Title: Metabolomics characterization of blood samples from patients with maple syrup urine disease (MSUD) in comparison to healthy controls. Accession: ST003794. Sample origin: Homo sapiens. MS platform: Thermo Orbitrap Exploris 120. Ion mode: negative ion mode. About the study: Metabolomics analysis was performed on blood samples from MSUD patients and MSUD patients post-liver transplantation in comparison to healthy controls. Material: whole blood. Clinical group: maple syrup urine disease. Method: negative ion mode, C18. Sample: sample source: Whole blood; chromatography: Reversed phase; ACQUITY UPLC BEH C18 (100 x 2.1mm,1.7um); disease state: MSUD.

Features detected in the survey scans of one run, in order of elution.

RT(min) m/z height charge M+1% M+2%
3.11 793.5346 1.1e5 - - -
3.11 293.1756 9.8e4 - - -
3.11 845.6657 5.2e4 - - -
3.11 462.3673 4.7e4 - - -
3.12 824.5090 1.9e5 - - -
3.12 820.5869 1.5e5 - - -
3.12 817.5288 9.4e4 - - -
3.12 521.3847 5.5e4 - - -
3.12 861.5497 6.3e5 - - -
3.12 789.6128 3.8e5 1 51 -
3.12 852.5391 1.0e5 1 45 -
3.12 227.0741 5.3e4 - - -
3.12 171.0294 5.2e4 - - -
3.12 103.0037 4.6e4 - - -
3.13 792.5305 1.8e5 - - -
3.13 89.2854 1.3e5 - - -
3.13 142.9752 1.0e5 - - -
3.13 204.1459 8.9e4 - - -
3.13 742.5028 7.9e4 - - -
3.13 92.0128 5.0e4 - - -
3.13 90.8427 6.9e5 - - -
3.13 899.5828 2.4e5 1 34 -
3.13 461.3638 1.6e5 - - -
3.13 90.9542 1.3e5 - - -
3.13 863.5562 1.1e5 - - -
3.13 825.5121 1.0e5 - - -
3.13 888.5069 9.5e4 - - -
3.13 800.5412 7.5e4 - - -
3.13 364.3302 6.3e4 - - -
3.13 763.5793 5.8e4 - - -
3.13 79.0176 5.1e4 - - -
3.13 925.5978 4.6e4 - - -
3.13 935.7289 4.5e4 - - -
3.14 830.4980 7.3e5 1 50 -
3.14 780.5187 3.2e5 - - -
3.14 89.1739 3.1e5 - - -
3.14 688.4924 3.0e5 - - -
3.14 891.6789 1.9e5 1 69 -
3.14 755.5065 1.7e5 - - -
3.14 623.5734 1.2e5 - - -
3.14 794.5323 1.1e5 - - -
3.14 850.5971 9.0e4 - - -
3.14 255.2242 6.0e4 - - -
3.14 620.4642 5.3e4 - - -
3.14 171.1390 4.8e4 - - -
3.14 450.3151 4.5e4 - - -
3.14 830.5554 1.2e5 1 56 -
3.14 341.1089 4.5e4 - - -
3.15 791.6185 6.0e4 - - -
3.15 753.5672 5.3e4 - - -
3.15 799.5595 5.1e4 - - -
3.15 156.9909 4.1e5 - - -
3.15 493.3359 3.2e5 1 29 -
3.15 824.5810 2.9e5 1 52 20
3.15 781.5945 7.6e4 - - -
3.15 814.5431 5.3e4 - - -
3.15 583.5139 5.1e4 - - -
3.15 778.5389 5.0e4 - - -
3.15 235.9793 4.5e4 - - -
3.16 158.9391 7.0e5 - - -
3.16 819.5504 5.8e5 1 56 16
3.16 819.6387 4.8e5 1 56 -
3.16 754.5028 3.5e5 - - -
3.16 862.5532 3.3e5 - - -
3.16 781.5225 1.7e5 - - -
3.16 914.5526 1.2e5 - - -
3.16 689.4960 1.2e5 1 40 -
3.16 810.5676 1.0e5 - - -
3.16 165.0193 7.2e4 - - -
3.16 675.5321 5.4e4 - - -
3.16 535.3607 4.8e4 - - -
3.16 898.5791 5.1e5 - - -
3.16 777.5922 3.1e5 - - -
3.16 559.4734 1.3e5 1 38 -
3.16 806.5342 9.5e4 - - -
3.16 329.2699 8.3e4 - - -
3.16 488.3795 7.7e4 - - -
3.16 174.9547 6.6e4 - - -
3.16 786.4925 6.0e4 - - -
3.17 582.5103 1.2e5 - - -
3.17 465.3245 6.0e4 - - -
3.17 743.5078 4.5e4 - - -
3.17 780.5908 1.4e5 - - -
3.17 933.7255 1.3e5 - - -
3.17 283.2605 1.2e5 - - -
3.17 776.6008 7.2e4 - - -
3.17 900.5376 6.4e4 - - -
3.17 658.5419 4.7e4 - - -
3.18 843.6593 2.9e5 - - -
3.18 791.5425 2.3e5 - - -
3.18 679.5521 1.6e5 1 44 -
3.18 854.6278 1.5e5 - - -
3.18 728.4871 8.0e4 1 54 -
3.18 185.1183 6.6e4 - - -
3.18 840.6113 5.1e4 - - -
3.18 171.0292 4.7e4 - - -
3.18 884.5636 2.3e5 - - -
3.18 381.3738 8.8e4 - - -
3.18 143.0212 4.6e4 - - -
3.18 699.4783 4.5e4 - - -
3.18 672.5576 1.7e5 1 52 -
3.18 823.5301 6.1e4 - - -
3.18 239.1290 5.0e4 - - -
3.18 143.0714 4.5e4 - - -
3.19 82.2808 2.8e5 - - -
3.19 743.5404 1.7e5 - - -
3.19 803.6004 1.1e5 - - -
3.19 82.3923 1.1e5 - - -
3.19 788.5802 9.3e4 - - -
3.19 889.5095 6.4e4 - - -
3.19 220.9602 6.3e4 - - -
3.19 239.0597 2.0e5 - - -
3.19 736.4925 9.0e4 1 67 -
3.19 624.5769 5.1e4 - - -
3.19 238.9688 4.5e4 - - -
3.20 743.5315 1.1e5 - - -
3.20 881.5182 4.9e4 - - -
3.20 168.0302 4.8e4 - - -
3.20 196.0251 4.6e4 - - -
3.20 147.0187 1.2e5 - - -
3.21 782.5344 3.5e5 - - -
3.21 760.5125 2.9e5 1 47 -
3.21 802.5965 2.2e5 - - -
3.21 855.6310 7.3e4 - - -
3.21 311.9816 6.0e4 - - -
3.21 759.6171 4.9e4 - - -
3.21 844.6623 1.5e5 - - -
3.21 223.0283 1.0e5 - - -
3.21 130.0873 5.4e4 - - -
3.21 255.2412 5.1e4 - - -
3.21 240.0593 4.5e4 - - -
3.21 299.1492 4.5e4 - - -
3.22 742.5301 5.9e5 - - -
3.22 885.5684 7.7e4 - - -
3.22 763.5115 6.6e4 - - -
3.22 351.3269 6.3e4 - - -
3.22 79.3902 2.6e5 - - -
3.22 935.7280 5.6e4 - - -
3.22 277.1809 4.9e4 - - -
3.22 173.9548 4.8e4 - - -
3.23 293.1395 7.4e4 - - -
3.23 474.3626 5.5e4 - - -
3.23 79.5017 1.0e5 - - -
3.23 809.5531 7.8e4 - - -
3.23 829.6436 7.4e4 - - -
3.23 784.4764 4.8e4 - - -
3.23 90.0277 5.0e4 - - -
3.23 115.0401 5.0e4 - - -
3.24 213.1496 5.2e4 - - -
3.24 283.2745 5.1e4 - - -
3.24 654.5396 4.9e4 - - -
3.24 777.5034 5.8e4 - - -
3.24 239.1289 4.5e4 - - -
3.25 822.5274 1.2e5 - - -
3.25 910.5790 6.2e4 - - -
3.25 432.0208 4.7e4 - - -
3.25 854.5916 2.4e5 - - -
3.25 856.5129 1.5e5 - - -
3.25 160.9115 4.6e4 - - -
3.25 665.5363 4.6e4 - - -
3.26 83.1703 2.8e5 - - -
3.26 93.6219 2.0e5 - - -
3.26 724.5001 1.7e5 1 31 -
3.26 83.2818 1.2e5 - - -
3.26 830.5321 1.0e5 1 57 -
3.26 93.7334 8.8e4 - - -
3.26 187.1339 7.8e4 - - -
3.26 856.6011 5.8e4 - - -
3.26 411.3481 5.1e4 - - -
3.26 283.2539 5.1e4 - - -
3.26 148.0503 4.6e4 - - -
3.26 80.2796 3.8e5 - - -
3.26 888.5688 2.8e5 - - -
3.26 924.5948 1.1e5 - - -
3.26 846.5678 9.0e4 - - -
3.26 822.4382 6.1e4 - - -
3.26 112.9993 5.2e4 - - -
3.26 147.9465 4.7e4 - - -
3.26 92.0645 4.6e4 - - -
3.27 804.5170 1.7e5 - - -
3.27 653.5365 8.2e4 - - -
3.27 92.9500 7.3e4 - - -
3.27 782.4957 5.4e4 - - -
3.27 675.5203 5.4e4 - - -
3.27 123.0186 4.8e4 - - -
3.27 125.9001 4.5e4 - - -
3.27 736.6099 6.4e4 - - -
3.27 255.2416 5.9e4 - - -
3.27 774.5446 5.8e5 1 55 -
3.27 887.5654 5.3e5 - - -
3.27 769.5579 5.7e4 - - -
3.27 283.2745 4.5e4 - - -
3.28 806.4981 3.0e5 1 48 -
3.28 773.5342 1.1e5 - - -
3.28 227.0149 8.2e4 - - -
3.28 161.9136 4.7e4 - - -
3.28 301.2385 4.5e4 - - -
3.28 163.0374 4.5e4 - - -
3.28 80.2796 4.2e5 - - -
3.28 119.0350 1.3e5 - - -
